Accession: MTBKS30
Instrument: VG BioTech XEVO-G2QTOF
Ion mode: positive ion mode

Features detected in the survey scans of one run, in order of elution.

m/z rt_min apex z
301.181 7.17 2.5e2 -
506.322 7.17 1.2e2 -
171.100 7.17 2.9e2 -
142.122 7.17 2.0e2 -
186.957 7.18 2.1e2 -
301.177 7.18 2.0e2 -
113.014 7.18 2.0e2 -
506.311 7.18 2.0e2 -
185.156 7.18 1.6e2 -
453.258 7.18 3.6e2 -
224.166 7.18 3.0e2 -
111.523 7.18 2.1e2 -
471.281 7.18 1.3e2 -
153.124 7.18 1.6e2 -
167.146 7.18 1.5e2 -
149.930 7.18 1.4e2 -
225.146 7.18 1.3e2 -
90.509 7.18 1.2e2 -
149.131 7.19 1.5e2 -
90.505 7.20 2.3e2 -
237.182 7.20 1.2e2 -
452.241 7.20 1.9e2 -
190.958 7.20 1.6e2 -
211.169 7.20 1.6e2 -
156.965 7.20 1.4e2 -
508.224 7.21 3.1e2 -
184.981 7.21 2.8e2 -
183.137 7.21 1.9e2 -
113.017 7.21 1.3e2 -
415.246 7.24 1.8e2 -
148.061 7.24 1.8e2 -
186.980 7.24 1.6e2 -
397.219 7.24 1.1e2 -
500.305 7.25 2.0e2 -
186.986 7.25 1.9e2 -
416.235 7.25 1.4e2 -
153.128 7.26 1.5e2 -
624.308 7.26 1.3e2 -
185.152 7.27 2.1e2 -
182.959 7.27 1.6e2 -
147.931 7.28 1.4e2 -
224.165 7.28 2.2e2 -
186.959 7.28 1.3e2 -
156.993 7.28 1.1e2 -
128.950 7.28 2.1e2 -
158.004 7.28 1.9e2 -
110.022 7.28 1.7e2 -
223.989 7.29 2.3e2 -
253.219 7.29 1.4e2 -
130.047 7.29 1.3e2 -
89.506 7.29 1.2e2 -
91.502 7.30 1.6e2 -
293.215 7.30 1.5e2 -
141.986 7.30 1.7e2 -
171.991 7.30 1.1e2 -
199.990 7.30 1.1e2 -
190.956 7.30 1.8e2 -
188.957 7.30 1.4e2 -
186.955 7.31 1.8e2 -
433.232 7.31 1.7e2 1
112.519 7.31 1.4e2 -
199.168 7.31 1.8e2 -
102.033 7.31 1.7e2 -
204.138 7.31 1.5e2 -
171.137 7.31 1.2e2 -
204.134 7.32 1.8e2 -
228.269 7.32 1.7e2 -
156.990 7.32 1.5e2 -
126.971 7.32 1.5e2 -
182.984 7.32 1.4e2 -
283.171 7.33 2.5e2 -
90.507 7.33 2.0e2 -
89.506 7.33 1.3e2 -
147.934 7.33 1.2e2 -
253.213 7.33 2.8e2 -
113.015 7.34 1.2e2 -
224.165 7.34 2.8e2 -
141.982 7.34 1.9e2 -
188.957 7.34 1.5e2 -
186.981 7.34 1.5e2 -
186.958 7.35 1.6e2 -
182.986 7.35 1.2e2 -
163.039 7.36 2.8e2 -
142.122 7.36 2.3e2 -
169.086 7.36 1.7e2 -
514.316 7.36 2.7e2 -
169.975 7.36 2.0e2 -
195.995 7.36 1.4e2 -
507.218 7.36 1.3e2 -
167.141 7.36 1.2e2 -
147.930 7.36 1.8e2 -
251.197 7.36 1.7e2 -
527.251 7.37 1.7e2 -
223.986 7.37 1.4e2 -
454.267 7.37 1.2e2 -
453.256 7.38 2.8e2 -
113.019 7.38 1.5e2 -
102.033 7.40 2.1e2 -
131.533 7.40 1.7e2 -
471.274 7.40 1.7e2 1
293.191 7.41 3.2e2 -
453.270 7.41 2.9e2 -
128.951 7.41 2.3e2 -
527.239 7.41 2.0e2 -
285.610 7.41 1.1e2 -
223.099 7.42 2.2e2 -
199.173 7.42 1.4e2 -
91.504 7.42 1.2e2 -
267.180 7.43 1.6e2 -
295.227 7.43 1.5e2 -
130.049 7.43 1.4e2 -
141.956 7.43 1.4e2 -
311.208 7.43 1.3e2 -
156.990 7.44 1.9e2 -
171.139 7.44 1.8e2 -
261.059 7.44 1.4e2 -
190.958 7.44 1.6e2 -
223.094 7.45 2.2e2 -
150.025 7.46 2.7e2 -
251.204 7.46 1.8e2 -
186.981 7.46 1.2e2 -
149.935 7.47 1.2e2 -
580.335 7.47 2.4e2 -
169.972 7.47 1.3e2 -
387.181 7.48 1.6e2 -
184.987 7.49 3.1e2 -
112.522 7.49 1.6e2 -
151.038 7.49 1.3e2 -
425.141 7.49 1.5e2 -
90.504 7.50 2.9e2 -
90.508 7.51 2.6e2 -
224.167 7.51 1.9e2 -
251.198 7.51 1.5e2 -
580.323 7.52 3.1e2 -
169.977 7.52 2.0e2 -
182.983 7.52 1.9e2 -
91.503 7.52 1.6e2 -
149.930 7.52 1.4e2 -
169.975 7.52 2.0e2 -
186.959 7.52 1.4e2 -
130.048 7.52 1.2e2 -
140.996 7.52 1.2e2 -
102.036 7.53 1.4e2 -
149.027 7.56 1.9e2 -
154.989 7.56 1.6e2 -
153.129 7.56 2.5e2 -
251.204 7.56 1.7e2 -
188.955 7.56 1.4e2 -
223.989 7.57 1.8e2 -
408.309 7.57 1.2e2 -
496.272 7.57 1.2e2 -
497.280 7.58 3.3e2 1
186.982 7.58 2.1e2 -
580.313 7.58 2.9e2 -
142.122 7.58 2.3e2 -
128.950 7.58 1.7e2 -
185.154 7.58 1.4e2 -
128.108 7.58 1.2e2 -
224.171 7.58 1.2e2 -
163.037 7.59 1.4e2 -
169.979 7.59 1.4e2 -
141.984 7.59 2.0e2 -
186.956 7.59 1.8e2 -
224.163 7.61 3.1e2 -
295.226 7.61 1.7e2 -
171.149 7.61 1.3e2 -
295.233 7.61 1.2e2 -
153.127 7.61 1.8e2 -
251.200 7.62 2.5e2 -
203.107 7.62 1.5e2 -
182.985 7.62 1.5e2 -
147.930 7.62 1.3e2 -
132.530 7.62 1.5e2 -
128.946 7.62 1.2e2 -
169.978 7.62 1.9e2 -
161.095 7.62 1.4e2 -
131.535 7.62 1.3e2 -
277.180 7.63 2.3e2 -
156.989 7.63 1.6e2 -
167.999 7.63 1.2e2 -
158.986 7.64 1.2e2 -
141.984 7.64 1.7e2 -
293.211 7.64 1.6e2 -
149.930 7.64 1.3e2 -
199.167 7.64 1.2e2 -
163.039 7.64 1.7e2 -
128.951 7.65 2.7e2 -
269.213 7.65 2.2e2 -
163.148 7.65 2.0e2 -
281.241 7.65 1.2e2 -
186.954 7.66 1.5e2 -
186.958 7.66 2.0e2 -
185.156 7.66 1.3e2 -
111.522 7.67 3.7e2 -
110.019 7.67 2.4e2 -
90.502 7.67 2.0e2 -
253.214 7.67 1.8e2 -
251.207 7.67 1.5e2 -
147.933 7.67 1.3e2 -
190.955 7.67 1.2e2 -
141.981 7.67 1.6e2 -
223.991 7.68 1.4e2 -
169.975 7.68 1.4e2 -
113.016 7.68 2.1e2 -
179.141 7.68 1.1e2 -
195.993 7.69 1.3e2 -
197.152 7.69 1.6e2 -
511.206 7.70 1.1e2 -
147.930 7.70 1.7e2 -
186.981 7.70 1.5e2 -
186.952 7.70 1.1e2 -
223.987 7.73 2.1e2 -
169.978 7.73 1.8e2 -
141.985 7.73 1.3e2 -
102.034 7.73 1.2e2 -
181.155 7.73 1.1e2 -
130.968 7.74 1.6e2 -
181.163 7.74 1.5e2 -
158.985 7.74 1.4e2 -
307.169 7.74 1.4e2 -
169.086 7.74 1.4e2 -
140.994 7.74 1.3e2 -
469.261 7.74 1.5e2 -
182.961 7.74 1.5e2 -
269.215 7.75 1.5e2 -
186.987 7.75 1.5e2 -
295.230 7.75 1.5e2 -
160.096 7.75 1.4e2 -
158.004 7.76 2.2e2 -
188.958 7.76 2.1e2 -
128.103 7.76 1.5e2 -
154.969 7.76 1.4e2 -
141.981 7.77 1.6e2 -
113.014 7.77 1.2e2 -
89.506 7.77 1.2e2 -
169.975 7.77 1.5e2 -
452.245 7.77 1.3e2 -
158.000 7.78 1.5e2 -
113.016 7.78 1.8e2 -
128.947 7.78 1.4e2 -
111.524 7.78 1.3e2 -
295.223 7.78 1.4e2 -
139.985 7.79 2.7e2 -
130.966 7.79 2.1e2 -
307.170 7.79 1.3e2 -
165.981 7.79 1.2e2 -
128.951 7.80 1.7e2 -
128.104 7.80 1.2e2 -
190.955 7.80 1.6e2 -
156.992 7.80 1.2e2 -
199.170 7.81 2.5e2 -
131.532 7.81 1.4e2 -
213.189 7.82 1.3e2 -
148.061 7.82 1.1e2 -
149.928 7.82 1.8e2 -
165.983 7.82 1.7e2 -
112.515 7.82 1.4e2 -
110.019 7.82 2.7e2 -
113.018 7.82 2.2e2 -
251.203 7.82 1.5e2 -
295.227 7.83 1.7e2 -
179.142 7.83 1.2e2 -
90.505 7.83 2.9e2 -
188.955 7.83 2.0e2 -
141.981 7.84 1.7e2 -
91.504 7.84 1.7e2 -
269.210 7.84 2.1e2 -
169.977 7.84 1.9e2 -
224.165 7.84 2.7e2 -
112.519 7.84 2.4e2 -
158.006 7.84 1.6e2 -
153.128 7.84 1.2e2 -
148.058 7.85 1.8e2 -
182.985 7.85 1.8e2 -
190.949 7.85 1.1e2 -
148.062 7.86 1.2e2 -
185.153 7.86 1.9e2 -
307.163 7.86 1.2e2 -
186.955 7.87 1.5e2 -
251.201 7.87 1.6e2 -
182.962 7.87 1.4e2 -
318.303 7.88 2.6e2 -
142.122 7.88 2.5e2 -
190.957 7.91 1.5e2 -
128.950 7.91 1.6e2 -
199.170 7.91 1.6e2 -
130.047 7.91 1.4e2 -
293.207 7.91 1.3e2 -
224.165 7.92 2.3e2 -
156.992 7.92 2.1e2 -
130.966 7.92 1.7e2 -
171.146 7.92 1.3e2 -
111.520 7.92 3.7e2 -
281.246 7.92 3.3e2 -
112.520 7.92 2.2e2 -
163.038 7.92 1.9e2 -
251.201 7.92 1.6e2 -
149.930 7.92 1.4e2 -
182.982 7.92 1.2e2 -
251.196 7.93 1.4e2 -
142.119 7.93 2.3e2 -
213.188 7.93 1.3e2 -
90.507 7.93 3.5e2 -
113.017 7.94 2.5e2 -
94.045 7.94 1.3e2 -
128.106 7.94 1.2e2 -
91.504 7.94 1.9e2 -
417.245 7.94 1.6e2 -
188.960 7.94 1.6e2 -
267.038 7.94 1.3e2 -
514.307 7.95 2.1e2 -
156.990 7.95 1.7e2 -
489.290 7.95 1.4e2 -
112.519 7.95 2.2e2 -
296.118 7.95 1.5e2 -
171.150 7.95 1.4e2 -
435.263 7.95 1.4e2 -
510.237 7.96 2.1e2 -
942.536 7.96 1.8e2 -
979.508 7.96 1.7e2 1
514.323 7.96 1.6e2 -
275.629 7.96 1.5e2 -
454.256 7.96 2.7e2 -
213.184 7.96 2.6e2 -
297.238 7.97 1.8e2 -
941.534 7.97 1.7e2 -
153.126 7.97 1.4e2 -
111.522 7.97 3.6e2 -
123.080 7.97 2.5e2 -
510.229 7.97 2.3e2 -
489.309 7.97 2.2e2 -
502.318 7.97 1.4e2 -
125.097 7.98 2.0e2 -
267.172 7.98 3.0e2 -
142.124 7.99 3.5e2 -
453.271 7.99 2.8e2 -
130.051 7.99 1.3e2 -
295.227 7.99 2.0e2 -
199.170 8.00 1.7e2 -
182.963 8.00 1.4e2 -
281.247 8.00 3.2e2 -
102.033 8.00 2.0e2 -
282.255 8.00 1.1e2 -
110.018 8.01 3.0e2 -
190.954 8.01 1.3e2 -
267.177 8.02 2.1e2 -
190.958 8.02 1.9e2 -
140.994 8.02 1.5e2 -
281.239 8.02 2.1e2 -
437.269 8.02 1.4e2 -
169.091 8.02 1.4e2 -
113.015 8.02 2.4e2 -
91.503 8.02 1.6e2 -
128.952 8.02 1.4e2 -
188.955 8.03 1.7e2 -
148.060 8.03 1.4e2 -
269.213 8.03 1.8e2 -
165.982 8.03 1.2e2 -
110.020 8.04 3.3e2 -
147.931 8.04 1.6e2 -
131.533 8.04 1.4e2 -
295.227 8.04 2.1e2 -
195.996 8.04 1.4e2 -
223.986 8.04 1.3e2 -
153.126 8.04 1.9e2 -
169.971 8.04 1.2e2 -
239.198 8.04 1.2e2 -
224.164 8.05 2.7e2 -
186.957 8.05 1.8e2 -
130.047 8.05 1.5e2 -
112.519 8.07 2.5e2 -
130.964 8.07 1.8e2 -
209.190 8.08 1.8e2 -
130.051 8.09 1.7e2 -
225.184 8.09 1.4e2 -
111.114 8.10 1.8e2 -
297.246 8.10 1.7e2 -
142.124 8.10 2.4e2 -
163.038 8.10 2.2e2 -
227.198 8.10 1.5e2 -
153.130 8.10 1.2e2 -
190.958 8.10 2.3e2 -
199.169 8.10 1.8e2 -
195.992 8.10 1.4e2 -
90.505 8.11 3.2e2 -
223.990 8.11 2.6e2 -
156.989 8.11 1.8e2 -
182.963 8.11 1.1e2 -
281.240 8.12 1.7e2 -
102.033 8.12 1.5e2 -
437.261 8.13 1.9e2 -
279.233 8.13 2.3e2 -
169.978 8.14 2.0e2 -
91.501 8.14 1.7e2 -
131.535 8.14 1.2e2 -
169.085 8.14 1.2e2 -
435.245 8.14 2.8e2 -
140.997 8.14 1.7e2 -
113.101 8.14 1.4e2 -
89.505 8.14 1.2e2 -
